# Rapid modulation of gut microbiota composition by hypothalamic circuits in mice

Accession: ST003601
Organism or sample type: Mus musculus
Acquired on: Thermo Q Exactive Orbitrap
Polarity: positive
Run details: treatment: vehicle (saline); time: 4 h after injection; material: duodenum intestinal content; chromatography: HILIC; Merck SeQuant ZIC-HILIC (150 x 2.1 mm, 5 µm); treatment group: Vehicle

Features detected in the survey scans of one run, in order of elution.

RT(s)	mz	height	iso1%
366	84.0577	6.2e5	-
366	180.1018	4.9e5	-
366	200.1644	2.9e5	-
366	149.1487	2.8e5	-
366	391.1969	1.2e5	-
366	575.3712	5.1e4	-
366	145.1083	4.5e4	-
369	286.2736	4.1e5	-
369	83.0401	3.9e5	-
369	408.3105	2.5e5	-
369	205.0818	2.2e5	-
369	263.1422	1.2e5	-
369	84.0442	9.0e4	-
369	160.1443	8.9e4	-
373	131.0896	3.6e5	-
376	130.1590	9.6e5	-
376	300.1990	4.6e5	19
376	72.0808	3.3e5	-
376	201.1233	2.9e5	-
376	258.2061	2.8e5	-
376	249.1078	2.0e5	-
376	574.3131	1.6e5	-
376	167.1542	1.5e5	-
376	379.2951	1.0e5	-
376	259.1287	7.8e4	-
376	155.1178	6.4e4	-
376	383.2283	6.0e4	-
376	284.2943	3.8e4	-
379	99.0916	1.1e6	-
379	164.0739	9.7e5	-
379	118.0862	9.5e5	-
379	165.1022	4.9e5	12
379	83.0806	2.7e5	-
379	135.0916	1.8e5	-
379	130.1087	1.2e5	-
379	246.1082	1.2e5	-
379	195.1227	1.1e5	-
379	213.1232	1.0e5	-
379	350.2070	1.0e5	-
379	81.0476	9.8e4	-
379	131.0816	8.7e4	-
379	550.3516	7.5e4	-
379	106.0526	6.6e4	-
379	170.0810	4.2e4	-
382	100.0756	1.4e6	-
382	74.0601	7.0e5	-
382	230.1748	5.3e5	-
382	274.1832	3.5e5	-
382	358.2584	1.9e5	-
382	288.2895	1.6e5	-
382	454.3163	1.4e5	-
382	274.2008	1.2e5	-
382	172.1331	1.1e5	-
382	81.0484	4.2e4	-
386	402.2846	1.5e6	26
386	428.3004	1.1e6	23
386	398.2897	1.0e6	24
386	218.1134	7.6e5	-
386	60.0447	6.8e5	-
386	142.0862	3.9e5	-
386	426.2845	3.6e5	-
386	174.1237	3.3e5	-
386	100.1120	2.3e5	-
386	455.3221	1.5e5	-
386	92.0022	1.0e5	-
386	179.1177	9.2e4	-
386	156.1019	5.7e4	-
386	199.1805	4.0e4	-
386	410.2897	3.6e4	-
389	203.1389	6.9e5	-
389	774.5423	6.7e5	52
389	251.1388	5.6e5	-
389	224.0949	5.5e5	-
389	412.2689	4.4e5	-
389	118.1226	2.7e5	-
389	316.2228	2.4e5	-
389	804.5896	1.6e5	-
389	410.2529	1.6e5	-
389	398.2536	1.2e5	-
389	384.2738	1.1e5	-
389	302.2071	1.0e5	-
389	61.0286	8.5e4	-
389	129.1022	7.4e4	-
389	83.0718	4.0e4	-
392	130.1226	1.2e6	-
392	442.3524	8.4e5	35
392	444.3683	7.8e5	34
392	400.2690	7.2e5	-
392	60.0447	6.8e5	-
392	316.2117	4.4e5	-
392	468.3684	4.2e5	-
392	780.5885	2.7e5	53
392	359.1921	2.0e5	-
392	457.3381	1.1e5	-
392	438.3205	9.8e4	-
392	344.2431	9.3e4	-
392	126.0209	5.6e4	-
392	556.4066	4.8e4	-
396	142.1226	1.4e6	10
396	766.5370	1.4e6	47
396	440.3367	5.7e5	26
396	790.5373	5.4e5	55
396	788.5217	1.4e5	-
396	806.6025	6.2e4	80
399	764.5217	1.5e6	47
399	782.5673	8.6e4	-
399	84.0603	3.5e4	-
402	128.1069	9.6e5	8
402	416.3365	5.5e5	23
402	754.5696	2.6e5	63
402	542.2929	2.3e5	-
402	298.1142	1.5e5	-
402	782.6031	1.2e5	40
402	414.3213	9.6e4	-
406	700.5269	3.8e5	37
406	728.5574	1.7e5	42
406	796.5844	1.6e5	43
406	412.3054	7.5e4	-
406	83.0468	4.4e4	-
406	83.0441	4.2e4	-
409	730.5359	3.0e5	-
409	101.0709	1.8e5	-
409	758.5678	1.7e5	-
409	730.5721	1.4e5	-
409	702.5410	1.3e5	-
412	144.9821	7.6e5	-
412	130.1590	5.8e5	9
412	154.0862	5.4e5	-
412	203.1389	4.7e5	-
412	74.0964	4.5e5	-
412	772.5830	4.4e5	58
412	443.3227	3.1e5	27
412	72.0808	2.5e5	-
412	384.2737	2.2e5	-
412	386.2895	2.0e5	-
412	593.3333	1.8e5	-
412	146.0923	1.3e5	-
412	876.5566	3.9e4	-
415	279.1700	1.0e6	-
415	533.3586	4.6e5	-
415	392.2540	2.3e5	-
415	388.3053	2.1e5	-
415	372.2371	1.2e5	-
415	60.0810	1.2e5	-
415	83.0534	1.0e5	-
415	83.0470	7.9e4	-
415	538.2790	3.6e4	-
419	852.5588	3.4e5	-
419	880.5891	1.6e5	-
419	85.0606	8.5e4	-
419	186.1488	6.6e4	-
419	533.4145	6.3e4	-
419	167.0562	5.2e4	-
422	83.0807	5.0e5	6
422	376.2258	4.3e5	-
422	516.3386	1.2e5	-
422	302.1957	8.6e4	-
422	154.0610	7.7e4	-
422	533.4035	7.5e4	-
422	605.3802	3.6e4	-
425	462.2664	1.2e6	26
425	536.3243	9.4e5	23
425	83.0399	5.5e5	-
425	133.3296	2.7e5	-
425	534.3611	2.1e5	-
425	534.3456	1.7e5	-
425	247.1651	1.7e5	-
425	61.0285	1.5e5	-
425	532.9989	1.1e5	-
425	226.6582	8.6e4	-
425	133.5803	8.4e4	-
425	129.0730	5.4e4	-
425	501.2873	5.3e4	-
425	195.0877	5.0e4	-
428	62.0432	3.7e5	-
428	72.0808	3.1e5	-
428	378.2380	3.1e5	26
428	62.0369	1.9e5	-
428	83.0790	1.5e5	-
428	115.0502	1.2e5	-
428	132.0655	1.2e5	-
428	83.0508	8.6e4	-
428	163.0615	7.0e4	-
432	60.0447	1.1e6	-
432	265.1544	7.2e5	-
432	531.3097	7.1e5	29
432	235.1109	3.9e5	-
432	130.0499	3.9e5	-
432	113.0345	2.7e5	-
432	230.1382	1.6e5	-
432	310.1467	1.6e5	-
432	304.2116	1.3e5	-
432	85.0275	7.9e4	-
435	318.1906	1.6e6	-
435	89.0419	1.4e6	-
435	328.2225	1.3e6	14
435	85.0283	2.9e5	-
435	151.0865	2.8e5	-
435	224.0950	2.6e5	-
435	288.1801	1.9e5	-
